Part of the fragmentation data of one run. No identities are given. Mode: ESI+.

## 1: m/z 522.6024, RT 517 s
124.124:14 193.081:15 207.108:15 211.146:18 267.085:14 268.293:15 269.180:16 279.115:20 309.136:17 335.221:16 395.253:15 485.215:14 520.303:21 522.597:100

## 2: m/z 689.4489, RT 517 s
116.152:40 313.213:41 318.187:41 365.315:42 375.325:95 381.302:43 385.235:78 391.321:56 447.295:100 545.382:48 685.587:41 687.374:50 687.473:48 687.584:45

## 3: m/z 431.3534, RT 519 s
113.001:24 117.089:21 136.048:20 215.127:25 226.944:25 243.048:28 243.107:25 295.113:23 321.138:25 347.220:23 373.236:21 412.252:22 429.333:22 431.351:100

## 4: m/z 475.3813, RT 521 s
123.082:42 203.082:37 223.099:38 249.177:52 315.171:41 320.842:34 347.250:45 349.282:37 362.877:33 363.286:34 413.351:36 473.207:55 473.371:70 475.378:100

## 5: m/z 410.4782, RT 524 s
107.083:56 121.105:51 123.084:100 125.100:43 147.105:51 149.125:44 167.105:43 183.057:43 196.128:52 199.121:47 211.204:47 299.189:44 341.286:57 351.178:47

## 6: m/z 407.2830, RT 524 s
101.061:56 112.999:62 153.128:72 163.146:63 169.014:67 175.123:71 186.224:100 187.146:69 189.002:59 251.126:58 295.149:100 366.270:67 405.237:90 405.334:86

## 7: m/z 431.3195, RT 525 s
111.082:31 125.095:30 139.007:31 188.138:31 226.952:30 245.072:32 275.090:40 277.154:35 314.175:30 345.931:30 365.233:44 373.189:36 400.278:35 413.302:100

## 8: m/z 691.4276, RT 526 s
253.146:72 288.926:73 322.134:77 328.250:80 348.241:78 349.198:73 358.310:100 365.178:88 379.386:81 395.724:84 425.901:72 489.234:75 617.321:72 689.442:100

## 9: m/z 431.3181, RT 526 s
134.980:65 177.014:62 207.065:57 233.038:69 257.253:59 278.760:74 289.173:62 309.217:62 335.101:62 335.152:57 394.264:68 406.282:59 413.305:100 415.277:62

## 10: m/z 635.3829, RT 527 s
179.109:27 187.083:28 251.090:58 252.095:39 299.185:31 317.227:32 334.278:31 449.235:28 575.320:58 575.350:36 632.415:32 633.406:32 633.424:28 635.379:100

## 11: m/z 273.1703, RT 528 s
123.080:50 150.141:79 155.976:100 172.024:62 178.920:90 185.128:98 188.141:73 214.214:75 264.165:71

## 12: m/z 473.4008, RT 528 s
134.978:20 148.916:19 158.961:20 161.096:19 171.116:22 172.117:33 176.049:20 333.292:22 361.150:32 417.216:22 418.218:37 471.305:21 471.331:19 473.395:100

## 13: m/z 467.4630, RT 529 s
174.137:25 180.179:34 210.194:40 240.270:36 242.289:42 404.370:25 405.359:28 406.436:53 432.418:38 449.449:100 450.448:43 451.439:40 465.313:33 467.461:42

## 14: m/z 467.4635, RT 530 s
207.085:24 208.173:39 222.187:26 239.215:29 240.273:27 254.299:26 268.299:26 354.198:23 377.187:25 406.440:44 432.421:46 449.444:100 450.442:50 465.315:30

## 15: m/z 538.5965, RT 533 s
123.082:19 123.118:19 151.152:21 165.122:20 193.045:19 286.305:31 317.904:19 388.288:22 473.402:19 495.259:35 535.361:30 536.584:55 536.614:60 538.596:100

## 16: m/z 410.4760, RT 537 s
123.123:17 158.201:14 161.100:12 173.090:12 175.107:14 183.070:12 186.232:17 225.131:13 227.142:15 243.287:12 253.113:12 265.094:14 284.159:14 410.474:100

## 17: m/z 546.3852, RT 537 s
179.068:42 183.068:50 207.066:69 225.075:71 281.140:20 376.191:22 377.196:30 432.238:18 433.254:26 434.257:31 437.216:44 489.316:100 543.445:21 544.369:20

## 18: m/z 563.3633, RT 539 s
107.087:24 158.963:25 179.068:55 197.081:75 220.935:34 392.210:38 503.336:50 503.370:28 520.575:43 560.388:50 560.434:31 561.331:45 561.451:28 563.363:100

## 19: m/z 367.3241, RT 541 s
110.061:68 121.104:90 123.120:83 124.113:81 175.133:73 184.892:68 195.205:68 202.891:80 217.196:64 233.850:66 235.135:64 309.280:100 310.163:76 338.351:83

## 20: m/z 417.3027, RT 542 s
163.029:65 177.093:75 253.107:62 271.205:73 275.159:68 280.127:62 303.157:75 315.149:100 317.170:82 359.227:70 361.239:85 400.274:93 401.286:68 415.231:67

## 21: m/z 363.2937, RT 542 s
95.082:20 123.056:17 123.082:68 137.094:16 138.101:19 153.124:17 179.142:100 180.147:49 190.150:19 191.142:17 263.080:17 275.218:18 290.220:19 303.237:20

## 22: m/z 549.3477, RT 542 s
165.056:24 183.067:43 225.073:31 276.114:24 293.175:49 377.201:33 489.317:65 490.315:35 546.377:46 547.271:28 547.363:49 547.429:25 547.463:27 549.343:100

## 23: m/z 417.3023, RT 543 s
116.056:84 161.088:77 163.077:75 191.037:82 195.109:86 245.097:84 251.119:74 258.151:81 293.126:100 327.223:93 349.263:77 355.228:77 387.739:75 399.247:79

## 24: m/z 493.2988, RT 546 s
102.052:35 109.102:36 125.071:44 159.081:35 207.095:43 207.180:35 291.270:38 323.214:38 418.255:38 431.311:38 464.300:38 491.288:51 491.366:38 493.296:100

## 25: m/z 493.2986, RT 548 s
109.104:62 119.075:51 129.150:55 134.034:52 153.089:67 165.086:50 165.168:68 187.909:48 235.136:51 248.136:49 272.147:51 287.170:60 319.240:49 491.314:100

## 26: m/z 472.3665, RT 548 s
116.051:7 125.060:12 135.044:19 153.054:100 154.059:15 171.066:22 172.068:11 172.116:6 173.118:7 283.183:5 286.035:5 360.215:7 362.227:5 365.199:10

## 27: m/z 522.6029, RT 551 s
95.086:8 97.087:9 127.046:8 165.176:8 181.166:8 239.164:8 287.146:9 331.185:8 352.249:10 464.515:11 465.532:8 482.553:8 519.401:15 522.595:100

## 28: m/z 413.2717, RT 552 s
105.078:46 109.104:34 119.091:37 135.130:34 140.960:38 189.018:64 189.093:60 226.174:34 230.134:34 244.145:48 301.142:40 302.141:44 411.339:100 413.271:72

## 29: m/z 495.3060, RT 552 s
109.101:4 123.120:3 135.128:3 137.132:3 158.967:5 161.139:3 199.956:3 242.282:3 273.228:3 275.130:4 337.159:3 385.200:3 389.238:3 495.300:100

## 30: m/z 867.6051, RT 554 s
216.928:6 391.280:8 392.290:5 413.262:6 473.355:5 474.355:12 475.363:6 476.363:7 477.318:100 478.321:50 479.324:11 495.300:18 496.294:11 560.385:6

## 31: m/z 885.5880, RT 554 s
186.131:11 226.953:16 391.288:13 413.264:69 414.269:18 415.276:10 439.502:9 477.325:9 493.289:15 493.337:10 494.571:10 495.300:100 496.304:45 497.305:17

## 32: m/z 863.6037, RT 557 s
391.281:40 392.281:12 393.294:8 394.335:5 413.265:6 414.285:5 438.501:6 474.355:47 475.358:21 475.404:5 477.317:10 495.298:100 496.304:38 497.301:6

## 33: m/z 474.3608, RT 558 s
153.055:30 171.067:18 248.090:17 250.107:14 253.067:15 305.129:35 305.176:12 360.219:15 361.191:26 362.228:72 363.228:39 365.192:38 472.340:24 474.354:100

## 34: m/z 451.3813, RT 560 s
114.091:100 115.016:30 121.098:31 123.078:28 123.116:34 175.115:31 224.111:37 279.179:29 281.251:34 295.198:34 309.171:28 448.467:35 449.277:32 449.808:30

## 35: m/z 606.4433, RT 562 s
67.052:17 217.125:19 235.135:18 239.056:18 258.150:47 276.159:100 277.168:40 304.155:21 322.165:43 336.183:53 364.175:22 434.289:42 476.299:25 606.436:80

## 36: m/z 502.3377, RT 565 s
109.098:64 113.067:78 123.124:56 164.080:53 214.135:62 221.153:52 226.956:70 249.180:56 265.156:57 349.204:59 403.298:100 415.380:89 419.326:55 500.422:55

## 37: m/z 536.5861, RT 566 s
133.084:7 134.998:7 161.063:7 194.087:7 223.091:8 249.190:7 275.169:8 284.295:10 520.586:13 521.582:10 534.365:9 534.419:11 534.565:7 536.578:100

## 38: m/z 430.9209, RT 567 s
62.902:25 135.047:18 149.130:20 158.962:31 211.169:18 226.951:100 256.153:20 261.156:18 317.135:20 360.324:45 371.193:21 414.381:21 429.241:24 429.369:32

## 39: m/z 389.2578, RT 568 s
123.080:58 132.992:75 149.024:65 161.098:69 168.024:61 177.051:53 185.109:54 218.012:53 235.130:65 303.227:61 315.196:58 343.186:81 387.240:100 387.293:60

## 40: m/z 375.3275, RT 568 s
111.080:40 134.087:35 135.040:44 150.093:100 198.905:37 199.051:30 207.145:50 219.139:42 221.076:38 261.108:44 289.129:35 289.187:31 317.206:38 373.167:42

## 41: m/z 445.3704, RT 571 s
123.140:47 136.048:39 149.137:37 235.127:48 237.149:37 247.177:38 291.187:38 357.193:44 359.031:41 361.154:48 391.243:47 430.890:38 443.265:50 443.349:100

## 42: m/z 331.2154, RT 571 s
99.888:38 125.095:37 129.057:27 134.105:71 146.105:58 149.062:56 197.073:27 219.095:38 220.130:49 247.111:55 261.124:38 273.146:100 287.082:46

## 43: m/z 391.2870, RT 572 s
123.042:16 123.117:16 179.099:15 204.134:16 221.079:15 225.110:18 233.084:16 273.149:16 286.721:16 305.240:16 317.142:16 335.232:16 355.255:15 389.250:100

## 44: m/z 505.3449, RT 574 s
137.137:57 158.970:77 179.112:53 324.338:85 432.118:63 441.298:57 445.321:88 471.710:54 502.401:73 502.489:68 503.312:87 503.389:100 503.427:86 503.803:66

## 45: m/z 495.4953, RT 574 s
158.963:12 180.172:13 208.167:16 239.202:16 255.296:11 268.296:13 270.315:13 327.104:10 434.481:20 435.433:14 477.478:100 478.475:27 479.466:13 493.290:15

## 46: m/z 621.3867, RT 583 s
123.122:100 137.057:81 165.155:51 200.026:50 200.962:53 366.148:52 551.371:55 577.432:61 589.538:58 618.460:78 619.359:81 619.406:74 619.520:68 619.736:63

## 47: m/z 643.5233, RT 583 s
156.095:31 226.960:24 251.116:29 262.251:55 500.485:72 501.485:35 503.506:25 515.227:21 518.491:100 519.489:34 612.400:28 640.378:25 641.506:48 643.523:39

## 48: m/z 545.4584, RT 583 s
153.056:32 199.118:40 243.067:34 263.130:58 333.243:38 417.371:33 457.432:63 481.270:100 486.237:33 487.442:37 527.441:88 529.449:49 543.378:42 543.433:96

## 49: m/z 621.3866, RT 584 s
111.111:87 123.126:74 179.098:79 216.923:78 219.030:76 225.086:72 226.951:93 295.147:72 312.069:76 313.196:100 333.284:81 423.022:74 481.259:94 619.400:78

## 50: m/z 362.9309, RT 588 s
151.079:24 158.965:60 179.061:25 191.072:26 195.095:24 226.953:58 253.098:27 263.161:24 277.189:24 303.182:24 351.999:26 361.162:35 361.238:87 361.267:100

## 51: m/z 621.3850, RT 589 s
124.089:58 181.086:92 191.073:58 218.041:62 224.105:56 281.144:58 291.113:54 365.197:53 574.371:56 619.120:66 619.405:58 619.449:61 619.457:64 619.493:100

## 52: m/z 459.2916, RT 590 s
263.131:52 313.201:52 329.271:55 350.037:50 371.181:52 390.283:73 393.202:50 399.248:51 403.254:52 427.233:66 428.241:59 457.366:80 457.408:63 457.415:100

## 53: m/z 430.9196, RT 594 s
155.065:38 158.964:100 159.139:70 165.088:39 220.100:45 226.952:79 319.145:45 321.216:44 329.827:41 345.273:85 371.162:39 375.242:63 415.228:38 429.330:54

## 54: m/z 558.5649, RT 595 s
153.059:63 183.793:74 226.950:100 293.167:56 305.138:55 320.860:61 331.018:56 471.370:55 500.460:74 515.304:62 555.374:56 555.435:67 556.473:93 556.904:62

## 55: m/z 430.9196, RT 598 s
133.086:37 158.965:100 191.112:41 226.949:93 237.142:37 238.192:39 249.190:42 277.847:37 300.888:37 331.202:58 371.304:40 429.258:37 429.272:59 429.320:57

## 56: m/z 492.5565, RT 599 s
108.088:10 120.001:13 179.077:11 210.089:10 235.203:10 237.109:10 269.180:9 289.356:12 383.209:18 383.232:15 403.323:9 490.401:9 490.528:11 492.551:100

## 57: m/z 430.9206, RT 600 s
158.966:74 159.968:11 191.070:15 226.952:100 251.119:15 363.282:13 373.231:12 373.316:11 390.367:11 423.440:13 429.261:22 429.316:32 429.344:16 429.350:19

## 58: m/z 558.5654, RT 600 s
113.130:19 158.963:23 216.924:21 226.953:19 237.108:19 261.143:19 405.345:18 428.237:21 473.436:21 492.298:20 555.382:18 555.421:24 556.475:25 558.558:100

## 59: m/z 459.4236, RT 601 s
109.106:27 123.045:44 134.982:35 181.083:28 200.979:27 208.074:27 217.108:28 261.194:33 293.136:33 417.284:38 443.358:27 457.264:47 457.338:56 459.417:100

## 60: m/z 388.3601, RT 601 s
91.937:58 113.063:55 124.118:61 153.032:62 159.116:56 193.114:61 197.101:52 205.091:52 247.305:100 297.346:69 316.200:55 319.162:55 333.204:56 368.307:57

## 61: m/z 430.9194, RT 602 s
121.103:15 158.965:72 226.951:100 239.093:18 261.140:27 263.196:16 270.750:17 376.260:17 388.299:17 429.229:31 429.299:17 429.319:26 429.327:35 429.379:21

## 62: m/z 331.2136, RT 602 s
95.084:16 101.047:12 107.964:15 132.107:12 135.005:14 143.023:12 163.153:13 189.160:13 233.114:13 259.172:14 259.281:20 287.126:20 289.119:12 331.210:100

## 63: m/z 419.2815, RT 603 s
156.103:54 161.068:65 162.064:63 183.140:54 247.145:63 349.209:57 349.267:55 359.221:54 374.167:54 389.265:64 417.211:70 417.249:100 417.293:95 417.330:55

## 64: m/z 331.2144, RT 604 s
99.043:26 109.063:23 123.082:34 159.119:32 173.116:29 179.075:32 185.112:34 206.121:23 212.865:22 217.117:23 240.088:30 274.154:20 328.257:22 331.211:100

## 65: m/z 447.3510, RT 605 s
90.985:34 149.025:42 149.103:33 155.085:29 158.963:40 271.258:29 333.274:32 346.198:29 371.250:29 444.363:30 445.240:30 445.286:53 445.363:73 447.345:100

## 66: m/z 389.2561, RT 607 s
111.086:53 135.084:49 150.023:41 156.145:39 184.895:40 189.100:39 275.113:39 277.151:41 279.172:43 301.175:39 303.240:44 331.206:61 374.274:51 387.253:100

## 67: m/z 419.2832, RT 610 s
105.068:28 111.044:24 147.049:26 158.965:35 159.003:27 233.123:25 235.139:27 267.205:26 293.128:39 303.198:25 399.223:28 417.252:56 417.335:29 419.279:100

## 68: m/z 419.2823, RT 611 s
189.166:34 197.098:32 197.160:30 207.141:41 276.171:32 305.202:32 329.196:37 331.220:32 359.222:50 360.216:32 361.260:38 417.259:82 417.297:70 419.276:100

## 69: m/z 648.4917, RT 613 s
190.121:40 226.954:73 286.142:95 304.156:85 322.167:61 350.159:54 378.226:100 406.226:45 434.293:39 490.352:40 518.339:34 645.547:42 646.539:33 648.489:47

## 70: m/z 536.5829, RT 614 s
254.284:3 281.048:7 282.058:2 282.321:2 284.294:5 299.066:2 475.303:3 492.553:3 495.267:3 520.589:3 533.406:3 534.384:2 534.561:2 536.576:100

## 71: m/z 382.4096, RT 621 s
123.120:5 140.149:4 141.160:5 149.133:4 158.066:4 158.153:100 159.157:9 172.173:11 181.040:4 189.081:4 255.106:4 259.127:4 295.181:4 315.118:4

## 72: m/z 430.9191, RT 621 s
133.106:28 158.964:100 179.075:30 190.128:29 203.109:27 226.944:30 261.133:32 303.157:29 311.298:29 313.206:33 349.203:52 371.296:28 375.323:29 429.287:70

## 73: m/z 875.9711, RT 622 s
147.112:2 226.952:6 382.404:2 419.338:2 423.227:2 467.542:2 480.549:2 480.587:2 494.566:100 495.568:43 496.573:11 499.452:2 647.449:2 873.577:2

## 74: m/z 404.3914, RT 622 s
107.013:70 107.048:70 141.087:75 155.010:78 165.083:77 179.104:73 190.122:82 203.106:78 204.049:70 309.245:73 317.163:100 329.260:70 345.183:82 348.282:95

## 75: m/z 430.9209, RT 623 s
90.978:53 121.105:28 124.120:27 158.966:100 159.965:32 163.115:27 171.815:27 174.087:27 205.082:27 231.098:27 275.161:28 343.191:45 365.212:28 373.237:27

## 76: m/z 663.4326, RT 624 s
221.189:32 226.952:84 291.177:36 311.294:58 313.206:39 461.316:34 551.335:38 556.285:42 593.340:49 660.539:41 660.582:52 661.451:83 661.489:74 663.435:100

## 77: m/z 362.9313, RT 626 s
158.966:31 158.983:15 179.067:15 198.190:14 226.954:34 235.130:16 263.151:14 293.205:14 293.767:15 360.197:20 360.268:15 361.206:41 361.233:47 361.270:100

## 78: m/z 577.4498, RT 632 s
133.104:10 209.112:9 254.284:11 283.319:9 420.329:9 460.303:9 520.589:9 535.240:11 536.579:11 574.408:11 575.343:14 575.426:34 575.508:9 577.442:100

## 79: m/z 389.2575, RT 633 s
109.102:67 123.082:51 137.097:61 191.172:51 223.090:56 277.114:60 298.816:63 330.181:62 331.198:52 332.173:57 332.253:55 345.261:52 387.188:61 387.237:100

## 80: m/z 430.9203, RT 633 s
123.045:14 158.965:73 223.176:15 226.952:100 227.880:13 279.175:14 319.325:14 363.214:13 373.228:13 373.270:13 375.203:14 429.268:15 429.296:14 429.326:19

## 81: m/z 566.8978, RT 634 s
123.115:11 158.964:31 226.951:100 229.207:11 242.174:12 337.198:15 450.306:12 464.506:16 525.348:15 563.382:21 564.369:22 565.318:14 565.327:19 565.367:24

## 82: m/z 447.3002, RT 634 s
101.933:62 109.106:72 149.023:50 189.133:44 221.082:47 233.111:47 256.165:51 379.281:46 392.223:60 400.230:58 441.301:49 445.279:72 445.335:88 445.366:100

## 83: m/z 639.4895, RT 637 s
48.906:6 165.132:6 177.089:8 179.068:15 189.060:7 197.079:6 207.064:30 208.066:14 225.077:100 226.076:9 236.137:6 243.086:11 264.123:17 265.129:8

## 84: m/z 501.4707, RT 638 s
105.054:8 150.065:8 158.964:25 202.936:10 226.954:21 303.161:7 412.244:8 415.419:8 437.280:7 457.275:8 498.302:10 499.368:14 499.444:22 501.465:100

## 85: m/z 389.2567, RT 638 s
133.100:45 145.108:51 149.094:49 215.133:49 247.139:54 249.111:51 263.125:57 303.251:50 319.162:46 332.196:53 362.217:46 387.177:68 387.244:100 387.335:54

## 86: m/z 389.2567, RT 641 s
90.974:53 110.102:47 183.067:42 188.119:48 193.087:46 201.156:44 233.147:42 287.150:43 303.226:44 331.155:41 331.184:55 370.269:47 387.242:100 387.311:60

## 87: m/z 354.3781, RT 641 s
137.098:24 160.835:16 165.122:18 188.982:15 203.177:19 214.214:15 278.849:19 287.163:21 289.105:18 294.139:17 298.313:28 336.358:33 340.176:16 354.374:100

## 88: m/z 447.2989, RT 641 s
106.950:25 165.055:23 176.046:23 181.002:23 235.130:26 277.167:24 331.198:38 345.220:23 379.226:31 387.237:24 445.242:35 445.272:50 445.325:70 445.363:100

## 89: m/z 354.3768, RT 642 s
107.981:13 111.126:17 112.112:12 116.107:14 121.101:16 178.990:13 185.118:17 216.920:13 256.269:13 284.297:13 295.156:13 313.136:16 336.361:22 354.373:100

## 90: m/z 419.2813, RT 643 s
217.078:17 219.092:20 286.149:18 290.119:17 293.142:19 317.266:19 321.164:22 364.255:18 371.247:22 401.131:18 407.273:20 417.262:49 417.300:25 419.275:100

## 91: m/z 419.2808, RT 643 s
107.085:13 151.079:13 158.815:16 193.079:20 207.097:12 221.080:13 235.155:12 311.170:13 333.286:13 361.227:13 417.211:14 417.258:15 417.289:21 419.278:100

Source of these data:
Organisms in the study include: Acropora, Porites
Instrument: maXis
Sample: extract: 70% methanol; method: maXis qTOF positive mode; transect sample: D; setting: Flint island; material: coral or algae tissue disc
Title: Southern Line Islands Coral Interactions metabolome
